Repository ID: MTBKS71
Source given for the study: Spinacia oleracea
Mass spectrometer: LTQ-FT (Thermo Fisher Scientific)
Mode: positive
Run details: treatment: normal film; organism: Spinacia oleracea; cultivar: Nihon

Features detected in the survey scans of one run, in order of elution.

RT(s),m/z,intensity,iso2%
1354,541.282,1.3e4,-
1354,309.998,1.0e4,-
1356,469.354,1.3e4,-
1358,691.074,2.0e4,-
1358,614.291,1.9e4,-
1358,552.859,1.6e4,-
1358,394.903,1.3e4,-
1358,502.600,1.2e4,-
1358,1105.703,1.2e4,-
1358,408.209,8.5e3,-
1358,368.576,8.1e3,-
1360,771.200,1.4e4,-
1360,266.233,1.1e4,-
1362,326.434,2.3e4,-
1362,847.232,2.2e4,-
1362,489.648,1.7e4,-
1362,1300.053,8.6e3,-
1362,378.030,7.9e3,-
1364,308.117,1.5e4,-
1366,1281.577,2.8e4,-
1366,236.184,2.3e4,-
1366,1141.270,1.4e4,-
1366,460.740,1.0e4,-
1366,249.206,9.9e3,-
1368,614.310,1.8e4,-
1368,469.354,1.2e4,-
1368,551.855,8.8e3,-
1370,451.164,1.4e4,-
1370,921.433,1.3e4,-
1371,309.998,9.3e3,-
1371,691.112,8.0e3,-
1371,932.322,8.0e3,-
1373,641.172,1.6e4,-
1373,429.176,1.5e4,-
1373,552.899,1.2e4,-
1373,405.207,8.0e3,-
1375,691.084,2.6e4,-
1375,789.808,2.1e4,-
1375,502.607,1.7e4,-
1375,460.728,1.5e4,-
1375,425.286,1.5e4,-
1375,1382.123,1.3e4,-
1375,368.584,1.2e4,-
1375,249.206,9.0e3,-
1375,345.549,8.3e3,-
1377,614.299,2.5e4,-
1377,552.872,2.0e4,-
1377,935.248,2.0e4,-
1377,394.908,1.7e4,-
1377,1105.730,1.4e4,-
1377,614.320,1.3e4,-
1377,394.912,1.1e4,-
1377,962.667,1.1e4,-
1377,962.415,8.8e3,-
1377,552.889,8.6e3,-
1379,490.229,2.8e4,-
1379,803.176,2.7e4,15
1379,401.601,2.2e4,-
1379,522.249,1.8e4,-
1379,1283.552,1.6e4,-
1379,502.615,1.3e4,-
1379,473.202,8.4e3,-
1381,394.918,1.4e4,-
1383,492.245,2.5e4,-
1383,699.178,2.0e4,-
1383,789.792,1.1e4,-
1383,709.273,1.1e4,-
1384,349.186,2.1e4,-
1384,266.233,9.5e3,-
1384,1063.333,7.6e3,-
1386,1240.205,2.2e4,-
1386,930.406,1.6e4,-
1386,425.276,9.6e3,-
1388,425.093,1.8e4,-
1388,789.780,1.6e4,-
1388,650.267,1.3e4,-
1388,1382.079,1.2e4,-
1388,1105.680,1.2e4,-
1388,921.409,1.1e4,-
1390,614.269,2.3e4,-
1390,691.049,2.3e4,-
1390,552.845,1.9e4,-
1390,394.891,1.6e4,-
1390,502.586,1.4e4,-
1390,619.203,1.3e4,-
1390,425.267,1.3e4,-
1390,368.566,1.0e4,-
1390,416.616,9.5e3,-
1392,649.235,2.6e4,-
1392,633.240,2.2e4,-
1392,1091.495,1.8e4,-
1392,502.592,8.1e3,-
1392,425.272,7.6e3,-
1394,378.030,8.0e3,-
1394,382.030,7.7e3,-
1398,309.998,1.2e4,-
1398,519.208,1.1e4,-
1398,709.273,8.4e3,-
1398,855.332,7.6e3,-
1400,789.802,1.6e4,-
1400,552.864,1.4e4,-
1400,551.353,1.1e4,-
1400,1279.561,9.0e3,-
1400,425.284,8.6e3,-
1402,677.136,2.0e4,-
1402,789.822,1.3e4,-
1402,552.881,9.6e3,-
1402,394.918,8.8e3,-
1404,1135.522,2.7e4,-
1404,612.210,9.9e3,-
1406,614.300,2.8e4,-
1406,691.081,2.7e4,-
1406,841.424,2.4e4,-
1406,552.873,2.3e4,-
1406,579.209,2.1e4,-
1406,1119.526,2.1e4,-
1406,502.615,1.9e4,-
1406,394.913,1.7e4,-
1406,973.467,1.7e4,-
1406,460.731,1.6e4,-
1406,425.289,1.6e4,-
1406,1105.716,1.5e4,-
1406,294.596,1.4e4,-
1406,882.448,1.3e4,-
1406,627.287,1.3e4,-
1406,368.585,1.1e4,-
1406,677.355,1.0e4,-
1406,345.549,9.7e3,-
1408,1003.478,1.6e4,-
1408,987.481,1.6e4,-
1408,949.260,1.2e4,-
1408,460.727,1.1e4,-
1410,933.312,2.0e4,-
1410,484.186,1.6e4,-
1410,1075.433,1.6e4,-
1410,1382.101,1.2e4,-
1412,552.856,1.6e4,-
1412,394.900,1.4e4,-
1412,460.714,1.3e4,-
1412,502.597,1.2e4,-
1412,1043.495,1.2e4,-
1412,551.353,1.1e4,-
1412,381.036,1.1e4,-
1412,826.305,9.7e3,-
1412,368.574,8.4e3,-
1414,626.246,2.4e4,-
1414,614.259,1.9e4,-
1414,622.214,1.8e4,-
1414,425.260,1.3e4,-
1414,460.697,1.1e4,-
1414,188.019,7.6e3,-
1416,708.361,1.0e4,-
1418,691.059,1.9e4,-
1418,614.274,1.6e4,-
1418,552.848,1.5e4,-
1418,789.775,1.5e4,-
1418,1139.656,1.3e4,-
1418,1105.675,1.2e4,-
1418,382.030,8.8e3,-
1420,839.372,1.7e4,-
1420,502.590,1.1e4,-
1420,394.893,1.0e4,-
1420,304.640,7.8e3,-
1422,308.001,1.2e4,-
1422,693.278,1.1e4,-
1424,810.387,1.5e4,-
1424,381.036,1.1e4,-
1424,785.383,8.2e3,-
1426,509.130,1.9e4,-
1426,691.068,1.2e4,-
1426,1140.659,9.5e3,-
1426,610.213,9.2e3,-
1426,921.381,8.5e3,-
1427,592.203,2.7e4,-
1427,350.117,2.6e4,-
1427,309.998,1.2e4,-
1427,827.408,1.0e4,-
1429,691.090,2.1e4,-
1429,614.304,2.0e4,-
1429,1039.469,1.9e4,-
1429,552.874,1.7e4,-
1429,695.294,1.6e4,-
1429,1124.686,1.6e4,-
1429,878.403,1.6e4,-
1429,460.731,1.2e4,-
1429,394.913,1.1e4,-
1429,812.421,9.6e3,-
1429,1025.510,9.2e3,-
1429,780.303,8.0e3,-
1431,552.863,1.6e4,-
1431,933.455,1.2e4,-
1431,394.906,1.1e4,-
1433,469.354,1.4e4,-
1433,1155.286,1.1e4,-
1433,460.709,1.0e4,-
1433,855.330,9.1e3,-
1433,665.391,8.5e3,-
1433,1046.514,8.1e3,-
1433,249.206,7.6e3,-
1435,691.076,2.3e4,-
